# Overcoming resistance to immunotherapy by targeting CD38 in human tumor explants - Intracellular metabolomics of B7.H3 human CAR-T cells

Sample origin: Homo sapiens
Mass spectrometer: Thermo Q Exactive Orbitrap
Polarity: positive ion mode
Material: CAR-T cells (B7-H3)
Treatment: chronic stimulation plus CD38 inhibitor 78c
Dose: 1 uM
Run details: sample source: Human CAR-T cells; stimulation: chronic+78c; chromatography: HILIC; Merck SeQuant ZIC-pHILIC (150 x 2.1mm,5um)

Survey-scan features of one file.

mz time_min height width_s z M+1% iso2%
128.084 3.73 2.5e5 19 - - -
177.066 3.75 8.7e5 20 - - -
140.107 3.75 6.7e5 16 - - -
359.109 3.75 4.5e5 31 - - -
215.054 3.75 3.2e5 15 - - -
115.039 3.77 3.4e5 16 - - -
99.055 3.79 2.4e6 13 - - -
126.055 3.79 1.6e6 51 - - -
150.055 3.79 7.7e5 15 - - -
271.075 3.79 6.7e5 22 - - -
86.060 3.79 5.4e5 51 - - -
258.097 3.79 4.4e5 27 - - -
240.087 3.79 3.0e5 28 - - -
168.066 3.81 1.9e6 16 1 10 -
101.071 3.81 1.8e6 29 - - -
137.082 3.81 1.2e6 5 - - -
269.046 3.81 6.3e5 8 - - -
322.103 3.81 6.3e5 30 - - -
235.008 3.81 5.7e5 13 - - -
156.077 3.81 5.7e5 19 - - -
123.067 3.81 4.9e5 13 - - -
181.109 3.81 4.8e5 10 - - -
113.023 3.81 4.5e5 15 - - -
194.104 3.81 3.8e5 10 - - -
220.119 3.81 3.4e5 13 - - -
217.120 3.81 2.8e5 9 - - -
223.119 3.81 2.8e5 10 - - -
141.077 3.81 2.6e5 17 - - -
170.093 3.83 1.9e6 16 1 8 -
75.055 3.85 7.4e5 10 - - -
237.048 3.85 7.1e5 15 - - -
216.087 3.87 2.4e6 19 1 10 -
297.127 3.87 4.6e5 32 - - -
246.061 3.87 2.7e5 22 - - -
272.077 3.89 7.7e5 19 1 16 -
155.045 3.90 1.3e6 30 - - -
197.056 3.90 9.6e5 16 - - -
318.099 3.90 6.1e5 12 - - -
72.044 3.90 3.1e5 7 - - -
150.113 3.92 1.5e6 12 - - -
187.080 3.92 3.3e5 20 - - -
310.113 3.94 1.9e6 17 1 14 11
127.050 3.94 1.7e6 16 - - -
343.064 3.94 1.4e6 20 1 14 -
196.064 3.94 1.0e6 24 - - -
98.071 3.96 1.7e6 7 - - -
126.103 3.96 9.4e5 5 - - -
87.092 3.96 5.2e5 7 - - -
271.092 3.96 4.7e5 23 - - -
180.112 3.96 4.2e5 10 - - -
338.108 3.96 3.1e5 37 - - -
295.116 3.96 2.8e5 24 - - -
326.087 3.96 2.4e5 19 - - -
196.061 3.98 2.0e6 22 - - -
174.076 3.98 1.7e6 20 - - -
335.106 3.98 8.2e5 27 - - -
197.064 3.98 7.8e5 14 - - -
180.059 3.98 4.8e5 6 - - -
375.143 3.98 4.1e5 16 - - -
394.145 3.98 3.6e5 12 - - -
103.050 3.98 3.4e5 14 - - -
317.098 3.98 2.6e5 24 - - -
175.083 4.00 9.2e5 14 - - -
217.082 4.02 2.3e6 19 1 7 -
200.092 4.02 7.3e5 19 - - -
180.075 4.06 1.3e6 15 - - -
229.082 4.06 1.2e6 30 - - -
243.061 4.06 8.6e5 25 - - -
212.056 4.06 5.9e5 20 - - -
154.050 4.06 5.5e5 19 - - -
365.096 4.06 4.8e5 21 - - -
232.101 4.06 4.7e5 29 - - -
295.033 4.06 3.9e5 28 - - -
180.113 4.08 7.6e5 27 - - -
114.055 4.08 7.1e5 29 - - -
171.040 4.08 3.1e5 15 - - -
300.278 4.08 2.4e5 17 - - -
226.119 4.10 2.3e6 30 1 12 -
180.024 4.10 1.0e6 8 - - -
180.061 4.10 6.7e5 21 - - -
257.091 4.10 4.3e5 30 - - -
278.104 4.10 2.4e5 19 - - -
180.097 4.12 1.8e6 34 - - -
180.152 4.12 1.1e6 24 - - -
72.044 4.12 7.0e5 13 - - -
254.063 4.12 6.8e5 16 - - -
285.063 4.12 3.7e5 10 - - -
229.056 4.12 3.5e5 15 - - -
180.065 4.12 3.2e5 12 - - -
444.142 4.14 1.8e6 21 1 14 -
205.087 4.14 8.5e5 17 - - -
151.087 4.14 6.0e5 44 - - -
319.114 4.14 5.9e5 19 - - -
443.146 4.14 5.9e5 21 - - -
391.175 4.14 5.2e5 22 - - -
471.126 4.14 4.2e5 14 - - -
231.069 4.14 4.1e5 15 - - -
187.072 4.14 2.7e5 8 - - -
206.083 4.16 2.4e6 34 - - -
130.050 4.16 1.4e6 3 - - -
